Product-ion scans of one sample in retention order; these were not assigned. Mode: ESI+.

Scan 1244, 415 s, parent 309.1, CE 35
116.1 216; 144.1 284; 145.1 316; 162.1 2859
163.1 2619; 179.1 9501; 180.1 9999; 233.0 777
234.1 2654; 246.1 284; 291.1 1064; 292.2 255

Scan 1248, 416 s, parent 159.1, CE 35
58.3 431; 74.1 241; 85.3 433; 95.4 238
97.5 724; 99.3 1047; 102.4 804; 113.2 698
114.4 404; 116.4 348; 126.8 1985; 131.3 401
141.1 9999

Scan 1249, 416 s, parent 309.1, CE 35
144.1 351; 145.1 267; 162.2 2856; 163.1 2622
179.1 9745; 180.2 9999; 233.1 915; 234.2 2365
273.0 236; 291.1 1133; 292.1 286

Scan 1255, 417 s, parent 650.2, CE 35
260.1 2095; 261.3 778; 308.1 1556; 357.6 696
384.2 1163; 398.1 1221; 423.9 745; 428.2 856
460.3 2671; 475.4 806; 488.2 961; 513.2 823
518.4 1433; 519.3 721; 521.0 875; 522.0 908
530.9 3955; 537.8 861; 570.1 711; 613.1 1933
614.2 1891; 632.3 9999

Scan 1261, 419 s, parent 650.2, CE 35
220.1 2448; 294.3 3069; 312.3 5380; 352.8 4653
353.7 2259; 371.7 3305; 402.1 3884; 422.1 3520
424.0 6078; 431.0 6450; 485.2 2522; 495.2 2754
503.1 4123; 513.5 3896; 516.5 7406; 519.1 5590
571.1 6908; 606.5 2939; 613.0 8022; 614.2 7509
632.0 9999; 633.3 5248

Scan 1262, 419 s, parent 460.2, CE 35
163.0 646; 245.1 773; 246.1 929; 258.3 682
259.1 829; 276.9 657; 279.9 7841; 288.9 2868
297.0 1002; 297.8 9999; 324.2 1484; 324.9 4287
328.2 577; 342.7 1122; 345.1 734; 371.0 578
385.2 557; 415.1 593; 416.3 2824; 424.0 564
441.6 1211; 442.3 1379

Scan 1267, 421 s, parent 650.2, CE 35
260.5 4423; 302.1 4096; 308.2 9999; 346.0 2619
387.6 5312; 413.0 2424; 424.1 1918; 485.2 4736
488.2 5405; 494.6 3078; 503.2 1966; 513.2 2619
514.0 3515; 515.2 4087; 516.1 1966; 531.3 1634
591.9 4316; 605.5 5712; 606.5 3086; 613.2 6249
614.3 3361; 632.5 6508

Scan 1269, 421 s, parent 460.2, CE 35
145.0 1141; 162.9 529; 245.2 533; 259.0 889
279.3 1972; 280.1 4013; 288.9 2279; 297.7 9999
306.9 862; 324.3 1368; 325.0 3776; 328.2 750
343.2 1474; 365.1 543; 370.0 570; 394.4 477
395.2 735; 398.2 368; 409.5 389; 416.3 1210
442.3 1218; 450.2 472

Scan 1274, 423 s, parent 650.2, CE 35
307.2 3818; 308.2 3859; 374.8 1140; 378.0 3249
466.8 2842; 486.8 912; 487.8 2671; 498.5 1977
503.3 1432; 563.7 4653; 570.0 4113; 574.0 1203
588.3 1614; 592.2 1815; 596.0 2340; 606.1 9999
613.2 987; 614.2 2614; 622.3 2342; 632.5 4807
633.4 3484; 635.2 2297

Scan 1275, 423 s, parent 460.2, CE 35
145.1 826; 162.4 587; 163.1 1092; 245.3 649
249.3 508; 258.7 1127; 271.0 466; 279.4 2070
280.1 4965; 288.6 2446; 297.0 1367; 297.8 9999
306.9 883; 324.4 3994; 325.0 1841; 328.1 2285
342.6 798; 358.0 426; 395.1 1133; 416.2 3916
441.3 716; 442.2 1586

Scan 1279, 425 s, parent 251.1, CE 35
122.1 9999; 130.1 1396; 188.1 413; 233.0 894
234.1 2605

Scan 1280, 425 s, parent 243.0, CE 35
109.3 576; 132.3 344; 153.1 315; 157.4 207
165.4 249; 168.2 445; 176.3 609; 177.1 954
178.2 307; 186.2 1193; 197.2 9999; 198.1 348
200.4 266; 220.1 550; 225.1 7963; 226.2 415

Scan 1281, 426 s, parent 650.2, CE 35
308.1 3984; 342.2 2507; 364.7 4919; 393.4 3354
400.6 3899; 439.3 3110; 447.0 3437; 450.1 4389
453.0 1308; 457.4 2269; 459.8 2829; 481.0 3545
488.3 5229; 498.8 3076; 514.8 2798; 531.3 7138
537.0 1385; 554.3 1597; 606.4 6630; 614.1 5722
632.2 3073; 640.8 9999

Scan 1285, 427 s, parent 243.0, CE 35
109.1 626; 153.3 241; 167.8 493; 177.0 416
178.1 1171; 179.1 435; 186.1 701; 187.2 615
196.3 1125; 197.1 9999; 199.3 201; 210.3 281
214.3 366; 215.3 567; 220.2 408; 224.5 931
225.1 6533; 225.9 223

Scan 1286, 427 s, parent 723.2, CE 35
341.0 1550; 381.1 5844; 440.6 721; 441.6 2448
451.7 9999; 462.9 3774; 543.2 5893; 560.6 5952
561.3 4594; 588.6 8730; 617.5 2715; 625.3 4477
634.7 2048; 659.1 2534; 691.5 3547; 701.5 4663

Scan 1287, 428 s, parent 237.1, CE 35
86.3 9999; 87.3 5546; 118.3 632; 119.3 680
166.2 954; 204.6 415; 219.2 304

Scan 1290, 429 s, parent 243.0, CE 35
109.2 368; 140.3 475; 168.0 535; 170.3 209
176.2 505; 178.0 847; 179.2 238; 182.5 267
186.0 1147; 197.1 9999; 207.2 220; 215.2 352
220.3 266; 224.3 470; 225.1 5248

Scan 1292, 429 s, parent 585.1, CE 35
302.7 1120; 303.4 1011; 317.4 1023; 320.7 922
327.3 973; 332.9 1006; 345.0 796; 362.6 958
381.0 2107; 387.1 837; 404.9 2427; 413.1 797
423.0 3398; 456.2 9999; 492.5 1067; 493.2 6694
505.1 3122; 510.1 1407; 522.6 886; 523.2 2013
548.9 1542; 567.1 6962

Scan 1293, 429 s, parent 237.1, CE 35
86.3 9999; 87.3 5556; 118.2 1023; 119.3 1133
166.2 992; 187.0 477; 191.2 259; 204.7 1557
219.1 268

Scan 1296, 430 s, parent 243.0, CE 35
97.3 205; 109.3 533; 151.2 324; 156.2 328
168.1 306; 176.4 275; 177.1 622; 186.1 1180
196.4 980; 197.2 9999; 207.1 294; 210.3 263
211.3 240; 214.2 204; 215.0 537; 225.1 7812
226.1 385; 233.4 201

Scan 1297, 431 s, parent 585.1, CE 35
261.0 542; 270.8 746; 295.2 493; 302.9 1730
313.1 880; 320.8 634; 332.8 1929; 342.6 1117
353.1 823; 362.9 1673; 380.8 773; 387.0 631
405.0 2223; 423.1 4179; 455.4 1798; 456.2 9999
493.2 3672; 495.1 534; 510.0 3003; 523.1 1021
566.9 4484; 567.6 1269

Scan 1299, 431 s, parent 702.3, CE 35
318.3 497; 325.0 366; 331.2 1996; 360.1 627
384.7 1295; 498.3 759; 512.0 1001; 518.3 464
531.2 2973; 551.8 1028; 580.3 9999; 627.3 2763

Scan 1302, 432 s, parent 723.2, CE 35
314.9 5063; 355.1 8461; 367.3 4819; 381.0 9999
397.4 2517; 422.3 4262; 440.8 4758; 519.0 2214
531.1 8529; 577.1 8261; 608.2 4123; 663.4 8813
679.8 2145; 705.1 1645

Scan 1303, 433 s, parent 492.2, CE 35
150.2 9999; 250.3 215; 330.4 311; 359.3 212
449.4 237

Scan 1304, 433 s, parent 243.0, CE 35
109.2 754; 128.4 209; 140.2 363; 168.1 579
169.4 201; 176.4 260; 177.3 292; 186.2 1765
197.1 9999; 201.8 504; 215.2 719; 220.2 336
225.1 8407

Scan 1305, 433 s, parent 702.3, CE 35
278.9 1636; 360.2 1159; 408.4 1932; 482.1 1885
536.1 5673; 580.0 9999

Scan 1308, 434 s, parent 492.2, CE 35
150.1 9999; 474.2 336

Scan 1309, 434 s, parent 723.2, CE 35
439.8 1625; 441.1 4504; 543.0 2805; 577.3 9999
643.0 6489

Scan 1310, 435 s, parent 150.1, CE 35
104.2 3208; 133.1 9999

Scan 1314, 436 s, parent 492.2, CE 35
150.3 9999; 312.2 292

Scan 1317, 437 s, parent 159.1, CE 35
102.3 440; 114.4 267; 115.3 244; 116.4 343
117.1 267; 127.3 506; 131.1 261; 136.0 437
138.2 303; 141.1 9999

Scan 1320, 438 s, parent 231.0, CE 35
104.3 3693; 116.2 1898; 118.4 1581; 120.3 1468
130.1 2191; 141.2 1876; 155.0 5551; 183.0 535
185.6 1172; 187.4 4067; 198.9 651; 203.1 1715
212.6 2176; 214.3 9999

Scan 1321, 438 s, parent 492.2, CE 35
150.1 9999; 473.6 372

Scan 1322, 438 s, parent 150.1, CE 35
104.3 3247; 133.1 9999

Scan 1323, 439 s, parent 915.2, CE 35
291.1 1437; 340.4 3652; 573.0 9999

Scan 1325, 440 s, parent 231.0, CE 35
72.3 1324; 81.3 1211; 147.1 599; 151.2 807
155.1 1809; 184.4 2387; 195.3 807; 199.1 1560
212.1 2148; 213.3 2754; 214.3 9999

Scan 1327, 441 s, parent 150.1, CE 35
104.2 3254; 133.1 9999

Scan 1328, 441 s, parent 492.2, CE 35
150.2 9999

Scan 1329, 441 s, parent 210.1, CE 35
175.0 650; 193.0 9999

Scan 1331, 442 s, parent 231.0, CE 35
97.3 3972; 137.0 3972; 145.4 1649; 158.3 2477
171.4 9999; 189.1 4868; 196.2 6557; 214.2 7138
216.9 1628

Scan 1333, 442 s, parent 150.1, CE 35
104.3 3322; 133.1 9999

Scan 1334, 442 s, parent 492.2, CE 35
150.2 9999

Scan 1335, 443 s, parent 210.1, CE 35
175.0 626; 192.9 9999

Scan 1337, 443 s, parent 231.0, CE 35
100.1 2890; 151.3 3215; 184.6 9999; 185.2 7231
203.3 6347; 213.2 2654; 214.4 3979

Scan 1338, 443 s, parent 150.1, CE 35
104.3 3208; 133.1 9999

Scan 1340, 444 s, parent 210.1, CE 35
175.1 639; 192.9 9999

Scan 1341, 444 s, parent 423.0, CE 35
231.1 1379; 316.9 685; 319.0 234; 327.0 1122
343.1 290; 348.1 231; 360.9 1206; 387.1 283
404.9 9999

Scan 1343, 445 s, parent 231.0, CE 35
187.3 8500; 212.5 9999; 213.4 9013; 214.1 6284
222.2 4201

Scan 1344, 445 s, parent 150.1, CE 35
104.3 3161; 133.1 9999

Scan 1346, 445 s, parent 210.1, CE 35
175.1 599; 192.9 9999

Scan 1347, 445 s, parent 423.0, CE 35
231.0 1858; 298.9 306; 317.0 1099; 326.9 778
348.0 375; 361.0 932; 386.9 344; 405.0 9999

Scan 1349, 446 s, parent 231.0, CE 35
174.2 1688; 182.4 860; 199.2 1008; 212.1 2112
214.1 9999

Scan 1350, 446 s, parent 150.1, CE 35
104.2 3379; 133.2 9999

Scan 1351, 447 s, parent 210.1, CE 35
175.1 558; 192.9 9999

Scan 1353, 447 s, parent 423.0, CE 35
231.0 1662; 316.9 939; 327.0 554; 342.9 417
361.0 732; 404.9 9999

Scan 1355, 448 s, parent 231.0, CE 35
186.0 7260; 187.2 8827; 213.3 9999

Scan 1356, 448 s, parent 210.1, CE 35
175.1 594; 192.9 9999

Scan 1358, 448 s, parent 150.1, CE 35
104.2 3091; 133.1 9999

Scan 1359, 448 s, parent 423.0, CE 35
231.1 1859; 317.0 640; 327.0 795; 343.0 287
360.9 1046; 386.9 329; 404.9 9999

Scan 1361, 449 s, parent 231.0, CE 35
83.4 9999; 221.6 6205

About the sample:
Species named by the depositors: Spinacia oleracea
Instrument: LTQ-FT (Thermo Fisher Scientific)
Sample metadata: tissue: leaf; organism: Spinacia oleracea; cultivar: Kurohaminstarland
Study: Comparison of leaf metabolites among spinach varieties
